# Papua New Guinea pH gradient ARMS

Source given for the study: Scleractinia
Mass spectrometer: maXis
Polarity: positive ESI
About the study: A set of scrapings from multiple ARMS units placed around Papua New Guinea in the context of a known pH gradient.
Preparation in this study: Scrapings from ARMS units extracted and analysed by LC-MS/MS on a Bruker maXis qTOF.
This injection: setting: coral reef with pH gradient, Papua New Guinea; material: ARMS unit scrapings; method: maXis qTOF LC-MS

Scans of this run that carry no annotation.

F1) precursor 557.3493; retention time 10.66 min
180.1101 15
195.1331 3
200.9478 4
209.1127 100
210.1192 18
211.1249 10
214.1214 3
216.9212 4
221.9795 3
225.0904 12
226.1022 3
226.9522 4
227.1225 10
227.9524 4
253.8853 3
259.0753 3
261.0898 3
265.1738 10
279.1917 3
293.2079 8
299.2090 3
322.2461 11
323.2496 6
333.0782 4
334.0901 4
368.9073 3
445.2061 13
446.2091 6

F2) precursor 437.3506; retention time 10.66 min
141.1290 90
184.8891 72
186.8780 45
210.2195 100
226.2309 82
233.1166 60
247.0974 64
249.1791 55
263.1777 72
275.1504 34
280.1379 66
287.1228 90
300.0971 31
302.2047 78
335.1532 63
336.2508 39
347.1696 76
352.2162 87
365.1821 63
371.1602 63
391.2004 91
422.0263 43
435.1860 52
435.2390 58

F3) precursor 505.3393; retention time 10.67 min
135.0003 13
184.8877 10
185.8944 11
209.1100 11
218.9211 15
221.1648 15
226.9544 11
230.9490 10
248.0933 16
272.9134 11
275.1008 11
371.1622 12
371.1929 12
373.1548 11
375.1831 13
399.2661 13
427.2470 15
437.3355 100
438.3358 32
447.3936 11
458.3928 15
459.3264 14
463.2846 10
487.4169 15
503.1756 22
503.3405 14
503.4141 18
505.3342 20

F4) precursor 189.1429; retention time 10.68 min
118.9645 8
120.0763 13
131.0683 15
134.0962 100
135.0998 24
144.0735 14
147.1040 15
148.1195 15
149.1193 29
150.1245 17
159.0872 15
160.0720 13
160.1148 13
161.0985 16
172.1043 12
174.0917 11
174.1198 9

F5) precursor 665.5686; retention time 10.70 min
158.9619 25
174.9350 17
200.9469 15
221.1078 16
226.9478 100
239.9660 17
242.9208 16
257.9246 15
265.9613 15
294.9354 31
321.1895 16
326.8965 17
328.8785 17
336.9232 19
351.1961 16
351.2484 18
352.8989 25
362.9217 54
368.1534 16
375.2711 20
378.2844 18
384.3314 16
385.2683 17
430.9130 39
436.8802 15
447.9017 18
601.4834 23
663.4979 22

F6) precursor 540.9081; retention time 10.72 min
129.9828 23
158.9599 53
175.1503 16
200.9499 100
201.9505 32
216.9276 15
226.9495 14
237.9837 17
255.8756 16
265.9617 33
266.9669 15
282.2718 18
287.3062 19
314.2071 13
337.0554 20
391.1565 15
408.9771 16
453.3117 17
461.3342 15
497.2627 22
497.3807 16
498.2777 16
500.3367 18
500.3817 17
520.2928 15
538.4665 15
538.5773 25
539.3489 14

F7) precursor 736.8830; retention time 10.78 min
158.8591 13
158.9644 12
173.0674 13
226.9500 100
362.9281 25
427.1878 14
430.9126 36
431.9290 12
442.8655 13
447.9069 15
461.2932 12
462.8761 12
472.8880 13
490.8882 14
495.5672 12
499.9054 12
529.5651 15
538.8384 13
540.9068 14
575.4038 14
600.5061 11
634.8898 18
667.5280 11
687.4243 13
691.5685 11
701.0212 14
702.8694 29
709.8010 13

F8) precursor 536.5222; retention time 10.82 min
111.1148 10
119.0813 11
129.9886 29
135.1160 21
145.0978 11
158.9606 27
171.1111 12
177.1618 9
197.9696 12
198.9509 9
200.9546 12
219.2041 9
243.9387 10
245.2366 11
246.2287 9
262.2503 100
263.2546 47
266.9593 11
280.2570 21
281.2639 16
296.9792 11
298.9211 11
363.1618 9
363.8107 11
475.4177 13
515.4193 11
517.4138 12
534.4190 10

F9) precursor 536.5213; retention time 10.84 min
107.0856 9
123.1171 11
130.9922 7
146.1054 7
158.9608 19
161.1227 7
171.1177 9
195.9961 7
197.1264 8
198.9494 8
223.1486 10
226.9474 17
250.2482 17
251.1227 8
257.2657 8
262.2505 100
263.2518 16
265.9455 9
266.9638 7
280.2565 19
282.2953 8
298.9180 8
305.2062 8
416.3027 7
425.3376 8
494.3275 8
518.4970 7
534.2587 7

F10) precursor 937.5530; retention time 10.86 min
135.0015 9
158.9624 10
222.1231 9
226.9501 40
295.1139 8
319.1190 9
339.2877 13
429.2082 10
430.9089 13
462.8699 10
488.8466 11
494.5732 12
497.3077 8
498.8975 11
514.8910 13
529.4618 10
554.9481 10
628.8179 10
637.3859 9
666.1674 9
735.3116 9
736.8093 10
801.5424 100
802.5547 27
803.5466 26
812.8218 9
869.6857 9
871.4649 9

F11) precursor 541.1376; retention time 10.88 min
106.9516 23
134.9921 21
158.9646 26
194.1028 20
200.9498 84
226.9467 100
227.1008 19
235.0480 24
242.9147 29
261.1581 23
266.2028 28
266.9664 21
276.1888 32
279.1170 25
283.3088 23
286.1128 23
300.2159 29
336.9196 19
361.8586 31
363.2152 24
367.1706 22
494.2202 27
499.4459 26
538.5349 21
538.5999 27
539.2556 26
539.5745 19
539.6069 23

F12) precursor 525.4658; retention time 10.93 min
226.9433 36
230.0246 30
230.9220 24
235.1205 52
253.2958 29
254.2120 24
254.9837 27
282.2870 39
283.3112 30
332.1137 43
396.1812 31
413.0825 42
414.3293 36
455.1418 27
456.3314 31
457.2289 30
460.1614 42
482.3886 37
485.4094 48
486.4579 29
487.3977 26
488.9984 28
505.2787 25
516.1177 26
522.5079 33
522.5814 100
523.3453 30
523.8644 50

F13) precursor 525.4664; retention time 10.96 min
108.9484 57
116.0548 41
129.9819 100
165.0941 55
216.9169 48
226.9465 44
228.9509 39
231.0184 45
242.1758 44
253.8659 38
255.9248 45
265.1893 46
268.2217 39
269.3017 44
271.1600 48
298.9113 46
319.1633 38
343.1544 44
389.1694 50
438.3326 41
445.3649 45
457.1534 72
459.0215 42
483.3675 39
522.0750 37
522.5974 57
523.4127 47
523.6032 39

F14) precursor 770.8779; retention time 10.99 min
150.1236 10
158.9630 10
171.1438 6
185.1207 6
200.9475 6
208.8871 5
226.9491 100
227.9455 6
228.9513 5
292.1984 6
294.9418 27
346.1818 6
362.9214 47
364.9232 11
401.4379 6
429.9307 9
430.9113 37
493.4167 5
494.5623 7
498.8905 7
498.9281 6
540.8915 7
566.9354 7
634.8676 7
661.4065 5
666.4304 6
767.4391 6
767.5825 5

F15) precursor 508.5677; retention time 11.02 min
105.0097 5
106.9519 6
109.1010 5
150.1260 8
226.2535 5
226.9499 5
257.2530 5
270.3106 6
271.3194 7
285.2961 6
298.2131 4
299.1624 6
361.2390 5
375.2661 6
435.8229 7
439.3553 14
440.3578 9
441.3537 4
447.4034 5
467.3989 4
469.3327 9
487.3391 6
502.6726 5
505.3623 5
505.4205 5
506.4814 5
506.5563 6
508.5675 100

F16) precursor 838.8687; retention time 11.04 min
226.9464 80
242.9140 7
264.1538 8
294.9325 22
295.9317 7
312.9933 7
361.1613 6
362.9236 67
363.9197 6
364.9534 7
427.1802 6
430.9096 100
431.9160 17
432.9051 7
452.2086 7
488.8578 6
498.8934 28
499.8937 10
566.8773 31
567.8835 7
598.4441 6
634.8804 9
655.4824 7
701.2144 7
702.8486 13
756.3165 8
771.6527 8
836.5878 7

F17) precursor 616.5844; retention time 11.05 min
119.0871 37
123.1142 34
136.1095 69
150.1276 29
158.9603 58
207.0864 33
283.0568 43
284.2903 29
293.2796 27
315.0602 51
333.0547 29
334.0462 29
336.9186 29
362.9239 30
380.1607 30
400.0571 32
404.9122 33
413.3371 100
413.3982 37
435.3138 30
452.2593 27
521.2194 70
522.2034 33
522.2989 36
549.4138 29
573.3046 32
613.5481 30
614.5117 74

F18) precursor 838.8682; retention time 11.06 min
150.1179 6
158.9657 6
217.1046 7
226.9485 68
227.9532 8
243.9442 9
294.9423 23
333.9475 7
335.1597 6
362.9236 65
362.9778 6
363.9361 8
411.8659 6
430.9124 100
431.9202 6
433.9280 7
457.2079 7
498.9067 40
537.9013 8
566.8961 23
567.8763 6
567.9186 6
569.0579 8
585.4537 6
634.8671 13
700.4799 11
701.4741 7
770.8626 8

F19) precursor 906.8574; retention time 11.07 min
158.9581 13
160.9617 9
175.1274 13
226.9497 45
227.9579 12
270.9735 11
294.9342 19
313.1618 9
325.2975 10
362.9217 73
363.9336 9
401.9478 12
430.9147 100
431.9241 13
494.5629 10
498.0048 10
498.9025 60
540.8742 10
566.8884 20
567.9012 12
605.9269 12
631.2635 11
634.8825 30
635.0350 10
699.4860 9
702.8611 11
770.8495 12
838.7816 10

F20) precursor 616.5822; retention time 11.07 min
128.1070 35
136.1122 33
138.0508 38
177.0235 40
191.1046 34
213.1522 28
226.9463 33
265.9592 36
269.2624 28
281.2609 30
313.2663 38
315.0453 28
315.2220 31
331.2652 40
335.2690 35
361.2782 31
362.9370 33
392.0170 30
404.9602 40
413.3308 48
439.3509 30
502.4973 28
521.2184 38
523.2183 35
532.2067 28
568.3317 33
614.3910 30
614.5087 100

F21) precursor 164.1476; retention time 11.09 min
106.0606 9
107.0698 7
107.0842 7
108.0791 7
120.0806 23
121.0846 7
122.0886 7
131.0590 7
134.0191 5
134.0946 47
134.1182 8
135.1022 100
136.1051 10
136.9821 6
147.0990 9
148.0878 4
148.1129 18
149.1190 11
150.1219 7
162.1204 7

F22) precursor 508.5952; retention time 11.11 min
129.9871 97
158.9621 77
162.9362 91
172.9576 89
200.9527 86
209.0707 68
226.9462 72
236.9835 58
243.2934 84
254.2828 100
256.2638 58
256.2956 91
270.3198 82
284.1536 72
284.2845 93
298.3155 95
305.0457 79
335.3580 65
373.1670 77
405.2620 68
425.2505 75
436.4827 70
464.5194 58
467.3934 81
468.2845 56
492.7172 72
505.3119 63
506.5698 91

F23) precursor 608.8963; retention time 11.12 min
129.9826 9
130.1551 13
130.9874 10
133.0270 11
135.0001 15
148.8724 9
158.9606 19
175.9437 10
199.0865 12
200.9480 100
201.9493 12
226.9479 32
265.9578 18
270.9648 9
270.9943 15
271.9846 10
284.2878 10
286.2442 10
310.9098 10
311.2046 15
320.8525 8
327.2330 10
336.9236 8
347.1962 12
407.9669 9
433.2621 14
494.2292 11
606.5167 9

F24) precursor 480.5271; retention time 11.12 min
129.9848 68
151.1222 61
158.9621 86
177.0965 80
200.2001 100
212.1902 51
225.0929 63
242.2700 78
256.2985 97
268.1775 61
277.1024 85
284.2946 95
289.1501 53
311.1309 100
325.0154 68
343.1143 59
361.2872 98
391.2071 68
393.2014 63
413.1487 81
413.3510 71
470.0045 61
477.7768 86

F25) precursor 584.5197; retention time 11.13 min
123.1115 28
132.0874 27
135.0773 33
142.0677 30
145.0963 30
157.0931 25
158.9568 34
175.9461 28
200.9527 34
205.1581 30
218.1481 32
226.9443 100
227.9622 26
235.1333 27
237.1701 30
242.9159 50
255.7126 25
260.1939 30
267.2101 32
336.9449 27
345.2406 27
403.3287 27
404.9130 26
458.3200 29
459.1640 35
479.2695 30
552.8485 36
565.3979 25

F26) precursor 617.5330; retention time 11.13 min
136.1065 42
145.0963 50
150.1279 58
158.9607 50
189.0918 42
200.9460 40
202.9520 40
211.1331 47
226.9431 100
227.1756 44
249.1609 47
265.9576 43
276.8968 57
302.2121 51
339.2776 50
343.2208 52
361.2544 51
362.9108 62
460.1967 58
472.8992 41
501.4533 45
514.4022 60
515.4500 45
555.4562 48
559.4662 51
565.1388 42
571.7296 43
615.5078 42

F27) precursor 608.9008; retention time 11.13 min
150.1291 15
158.9580 19
159.9672 11
200.9494 100
202.9463 10
213.0867 13
226.9434 29
228.9700 19
243.9438 11
249.1515 17
259.1677 11
265.2715 15
265.9618 31
266.9604 14
270.2704 16
295.0825 16
311.9290 11
340.9019 11
366.8957 11
428.9022 11
429.2444 14
430.8829 13
430.9106 13
502.8671 11
539.4538 13
563.3849 14
605.3003 13
606.5209 19

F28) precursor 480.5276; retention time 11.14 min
111.0109 100
121.0584 59
159.8817 50
226.2467 67
228.2297 70
279.0137 51
333.1562 74
353.2368 57
377.2606 26
382.3960 73
402.2982 51
439.2683 43
439.3434 61
441.2852 73
442.2516 53
442.2892 46
477.7153 30
478.2505 63

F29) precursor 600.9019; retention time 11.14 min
158.9598 43
167.0645 16
183.1298 11
203.1675 10
226.9498 65
257.9324 13
285.2111 12
288.2103 11
294.9364 19
330.2529 13
332.2160 12
362.9221 100
363.9245 12
363.9701 13
394.8800 12
427.3045 13
430.9062 49
431.9148 15
431.9494 12
462.8603 12
464.8621 16
513.3555 15
566.8785 16
583.5054 12
597.3941 11
597.4467 11
597.7784 11
598.4806 14

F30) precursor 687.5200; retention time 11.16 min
158.9611 21
200.9523 27
226.9465 100
269.0038 14
294.9341 13
298.9013 12
336.1324 12
336.9309 23
343.2115 13
362.9229 19
401.9280 23
404.9068 18
430.9223 13
495.5534 14
504.3883 16
540.8813 18
616.5637 18
617.5087 29
618.5146 13
619.5417 12
620.4238 13
665.8253 13
667.5398 12
684.5583 25
684.7032 15
685.4326 58
685.5107 22
685.5933 14

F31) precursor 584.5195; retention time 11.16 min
96.0917 16
123.1151 16
150.1287 16
157.0964 16
158.9633 100
175.0348 16
178.1768 14
184.1151 17
200.9478 15
221.1223 16
226.9487 60
233.1307 19
242.1905 14
242.9268 19
243.9350 22
265.9604 14
272.2090 13
294.9421 23
325.2177 16
338.9002 15
362.9210 13
381.2741 13
401.9530 17
414.3567 16
466.2601 29
548.3076 22
567.0121 14
582.5714 22

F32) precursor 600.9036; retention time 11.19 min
90.9768 17
123.0384 21
133.1039 25
158.9631 56
159.0061 18
200.9487 16
226.7370 18
226.9486 100
228.9571 21
258.9523 16
294.9344 18
301.2263 18
326.9586 16
337.2733 18
362.9223 68
362.9271 75
374.1876 16
401.9219 16
430.9168 63
466.3739 16
499.8906 19
508.5379 21
523.9755 17
555.2814 16
557.2566 17
560.5360 16
566.8971 41
582.4635 17

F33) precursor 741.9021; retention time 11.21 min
189.0926 19
200.9513 52
216.9162 17
226.9461 100
265.9591 34
292.1816 26
331.8839 22
336.9168 50
362.9221 34
394.8896 16
401.9326 42
404.9120 48
405.2192 18
427.2035 18
440.2475 16
515.4161 24
553.2909 18
572.8604 20
650.9291 17
671.3659 20
672.5330 16
672.6259 23
673.4003 19
683.5002 19
738.1783 15
739.4757 15
739.5257 23
739.7012 15

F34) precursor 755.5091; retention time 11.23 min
158.9608 21
207.0946 17
215.0819 20
226.9491 55
234.0578 16
265.9584 31
293.1684 15
311.9216 15
362.9225 19
366.9004 18
440.0747 22
459.8947 18
472.9133 15
498.8890 15
499.9004 16
542.3016 17
618.5299 16
676.8895 18
687.4911 100
688.4969 55
688.5798 15
689.4946 18
690.4816 15
691.4285 17
710.3909 22
753.4333 19
753.5693 19
753.7168 16

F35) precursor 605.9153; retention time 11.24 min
90.9799 11
129.9873 12
158.9597 13
197.9746 12
200.9470 100
215.9847 11
223.1060 13
226.9477 31
237.1554 12
239.1732 14
265.0226 10
265.1619 14
265.9574 46
266.9278 10
266.9644 11
273.1514 14
280.2257 13
283.2523 12
294.2701 10
299.1758 14
300.9133 10
325.2129 14
336.9258 10
346.2517 11
401.9200 10
419.2720 11
545.4391 13
602.4700 12

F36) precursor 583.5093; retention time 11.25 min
117.0634 28
157.0987 23
158.1031 29
158.9573 31
169.1035 33
177.1606 25
218.9198 40
226.9477 100
240.9615 23
242.9200 43
244.9191 28
252.2658 26
264.9354 22
265.9572 24
270.9720 23
273.1381 22
307.2054 25
324.1987 29
327.2950 26
393.2814 30
466.8440 27
513.3755 23
522.5430 23
534.4337 24
544.5153 23
565.5715 24
580.3726 34
581.2551 24

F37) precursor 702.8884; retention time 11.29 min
129.8238 3
158.9647 5
160.9658 5
211.1449 3
226.9473 100
227.9514 7
228.9552 4
250.1675 3
294.9318 12
307.1279 3
362.9244 26
362.9814 4
363.9209 4
363.9477 3
391.1835 2
418.2086 2
430.9098 14
431.9175 3
498.8919 5
499.8998 3
500.9238 3
502.8622 3
613.4810 3
634.8824 2
637.4799 3
699.4446 4
699.4813 3
700.5067 6

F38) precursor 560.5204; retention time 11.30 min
142.9351 64
157.1008 63
158.9635 48
175.1052 55
179.0831 63
200.9386 76
215.1312 62
216.9214 57
226.9457 100
235.1213 68
239.1207 55
239.1422 51
242.9396 56
286.1701 63
289.1879 63
293.1680 59
298.9091 56
305.1257 55
357.1456 61
359.2399 55
411.2819 51
423.7825 80
427.1816 55
455.3175 52
491.4188 49
525.8406 56
557.5145 55
558.4459 67

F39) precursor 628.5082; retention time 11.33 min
135.0117 8
197.9822 7
208.1374 9
218.9330 7
220.9274 11
226.9613 37
237.1140 11
243.9539 9
275.1940 9
324.3103 8
347.1946 7
354.3363 9
413.0842 8
430.9420 10
495.3741 9
541.5646 8
559.4718 7
560.4279 8
560.5306 80
561.5338 100
561.7950 7
562.5367 17
563.5441 7
592.9001 10
606.4000 9
612.5817 8
625.5101 8
626.5609 8

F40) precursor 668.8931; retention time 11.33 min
150.1381 14
158.9687 19
159.9769 13
160.9803 14
185.1421 19
212.1071 18
226.9626 100
265.2842 14
294.9521 27
336.2568 15
354.9023 14
362.9464 28
363.0055 18
396.0002 14
397.0663 22
430.9337 45
451.9490 17
462.8986 13
470.4020 16
498.9228 66
499.9250 14
525.9128 18
532.8641 13
566.9220 19
570.9268 14
601.5626 13
629.4736 16
665.5231 15

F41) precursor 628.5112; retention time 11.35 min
123.1322 14
150.1499 13
158.9852 18
178.0932 11
216.9505 11
218.9508 13
226.9835 27
263.2081 14
281.1075 11
282.3166 14
300.3229 12
336.9483 11
344.9157 12
352.9538 12
372.3662 17
393.2805 10
402.4153 13
560.4755 13
560.5273 14
560.5897 100
561.5342 16
561.5925 42
561.6838 16
562.5921 11
562.8386 12
571.0325 17
626.5747 11
626.7092 11

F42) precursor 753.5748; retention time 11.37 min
150.1651 46
218.9826 21
227.0065 100
266.0244 24
296.0159 20
322.3218 22
325.1331 19
325.2982 19
341.1830 20
369.2610 22
381.4077 33
402.0430 25
415.0558 23
431.0242 36
432.0192 22
465.3467 22
465.4847 25
470.0545 27
474.0288 22
499.0356 30
511.5084 29
568.0598 22
611.6272 21
621.6310 22
703.5585 19
709.5684 21
711.5639 39
751.8276 24

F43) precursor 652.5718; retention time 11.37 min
106.9735 15
159.0017 30
183.0865 16
227.0064 100
228.0103 15
242.9866 16
244.0004 31
266.0325 16
285.1848 27
287.2160 18
314.1163 21
325.2946 17
330.9191 15
337.0208 18
363.0130 18
364.0168 18
387.4176 16
394.9921 18
407.3986 16
408.0378 15
408.3901 26
423.3080 17
431.0214 36
465.5171 18
467.4861 16
609.6253 17
631.5710 17
650.6733 18

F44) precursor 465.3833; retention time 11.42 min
73.9714 15
89.9971 23
116.9318 23
159.0094 34
159.0520 8
172.0992 30
191.9924 25
227.0166 100
227.1689 16
236.1604 21
255.1088 26
298.9936 24
353.2617 13
363.2075 15
399.3134 37
463.4018 27
463.4553 31

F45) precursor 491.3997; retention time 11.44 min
157.1176 64
158.9768 70
162.9689 54
172.0664 61
200.9629 54
216.9329 50
218.9456 50
219.1177 63
226.9622 67
226.9745 44
226.9800 100
230.9567 54
235.1435 37
242.3053 49
276.9632 50
361.3146 55
375.1859 42
389.7584 47
427.4043 67
431.3842 41
435.2704 34
443.5100 36
447.3956 40
448.9968 50
456.0248 45
489.3520 36
489.4670 41
489.6602 55

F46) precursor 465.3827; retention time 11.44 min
122.9446 36
125.1457 50
150.1466 26
156.0915 27
158.9766 100
159.9720 29
226.9652 61
237.1345 33
293.1994 49
296.1856 30
328.1904 35
385.1825 16
419.2797 41
447.3198 31
463.3409 24
463.3817 32
463.4159 38
463.5145 42

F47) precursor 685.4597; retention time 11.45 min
145.0617 37
158.9793 45
181.1404 28
216.9447 20
226.9724 100
259.1220 22
270.2114 25
275.9241 28
281.9706 25
317.1968 22
372.2924 23
414.1523 26
430.9544 25
465.2601 20
465.3889 24
465.4276 24
466.2566 20
598.5978 21
603.4185 22
615.5795 23
618.5509 20
665.5294 22
668.5313 22
668.7629 20
682.6116 44
682.6783 36
683.6019 20
683.6885 53

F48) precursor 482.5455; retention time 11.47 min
111.0768 29
129.9835 66
130.9701 49
197.9691 64
200.9457 64
216.9230 52
225.2289 49
254.2811 100
255.2898 30
259.2852 49
268.3001 80
282.6915 21
283.3210 44
286.3035 66
288.0606 66
371.1617 56
415.2052 41
425.2741 44
426.2761 30
436.4775 33
438.9967 33
464.5229 90
466.5496 34
477.2453 41
480.5580 35
480.8782 19

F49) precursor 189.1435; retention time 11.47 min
118.9665 8
120.0826 20
132.0656 14
132.0839 14
134.0967 100
135.0879 12
136.0751 5
144.0781 12
149.1159 70
150.1218 12
156.0833 11
158.1013 16
159.0878 14
160.1121 22
174.1150 10
187.1199 8

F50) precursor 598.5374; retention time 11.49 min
119.0814 9
121.0614 7
121.1052 9
123.1150 7
143.0810 7
145.0994 8
158.9604 17
173.1229 9
200.9538 8
201.1259 7
210.1265 9
226.9499 100
229.1131 8
243.9386 9
340.3489 7
354.9041 10
362.9210 8
419.3250 8
420.8850 8
422.8840 7
430.9127 11
445.3781 7
461.2805 7
498.9019 7
527.4329 8
570.4730 8
596.4742 8
596.6119 19

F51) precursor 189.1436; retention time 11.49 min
134.0947 100
135.0993 10
145.0823 8
148.1021 9
149.1166 36
150.1191 4
157.0842 9
159.0885 9
160.1068 12
172.1090 7
173.0759 11
173.8969 11
174.1146 11
